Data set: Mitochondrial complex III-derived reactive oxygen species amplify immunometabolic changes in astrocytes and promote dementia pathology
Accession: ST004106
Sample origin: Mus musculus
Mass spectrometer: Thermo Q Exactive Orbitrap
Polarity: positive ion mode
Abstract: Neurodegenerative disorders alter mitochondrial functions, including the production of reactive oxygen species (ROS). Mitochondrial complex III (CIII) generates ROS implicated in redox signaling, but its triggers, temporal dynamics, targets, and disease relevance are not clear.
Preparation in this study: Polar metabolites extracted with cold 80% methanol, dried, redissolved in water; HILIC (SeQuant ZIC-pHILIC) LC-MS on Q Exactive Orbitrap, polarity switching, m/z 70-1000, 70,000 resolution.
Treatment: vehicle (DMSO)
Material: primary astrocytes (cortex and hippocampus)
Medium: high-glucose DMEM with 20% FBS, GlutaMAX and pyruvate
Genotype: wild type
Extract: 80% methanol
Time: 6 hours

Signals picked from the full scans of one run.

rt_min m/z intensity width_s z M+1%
0.08 145.097 1.7e5 11 - -
0.08 119.082 6.3e4 5 - -
0.08 87.092 5.1e4 5 - -
0.30 181.014 4.1e4 92 - -
0.41 73.076 1.6e5 47 - -
0.41 85.040 7.6e4 134 - -
0.41 87.055 6.1e4 102 - -
0.57 126.102 1.3e5 5 - -
0.57 153.113 8.9e4 5 - -
0.57 119.082 4.7e4 8 - -
1.08 85.076 4.2e5 5 - -
1.32 220.119 1.0e5 12 - -
1.32 168.113 9.7e4 13 - -
1.32 153.113 8.4e4 5 - -
1.32 223.119 6.2e4 12 - -
1.32 211.119 6.2e4 16 - -
1.32 232.119 6.1e4 25 - -
1.32 172.108 6.1e4 13 - -
1.32 192.124 6.1e4 13 - -
1.32 234.134 4.9e4 15 - -
1.32 247.130 4.8e4 15 - -
1.32 221.103 4.5e4 13 - -
1.32 185.103 4.5e4 15 - -
1.37 198.087 3.8e4 13 - -
1.39 128.082 1.3e5 13 - -
1.39 170.092 1.2e5 16 - -
1.39 169.108 1.1e5 12 - -
1.39 217.119 9.8e4 13 - -
1.39 208.119 8.7e4 12 - -
1.39 194.103 8.6e4 13 - -
1.39 142.097 8.6e4 20 - -
1.39 206.103 8.0e4 13 - -
1.39 197.103 7.8e4 13 - -
1.39 209.103 7.7e4 13 - -
1.39 183.087 6.2e4 13 - -
1.39 219.098 6.0e4 12 - -
1.39 196.108 5.6e4 17 - -
1.39 183.124 5.3e4 12 - -
1.39 204.124 4.8e4 19 - -
1.39 182.103 4.6e4 17 - -
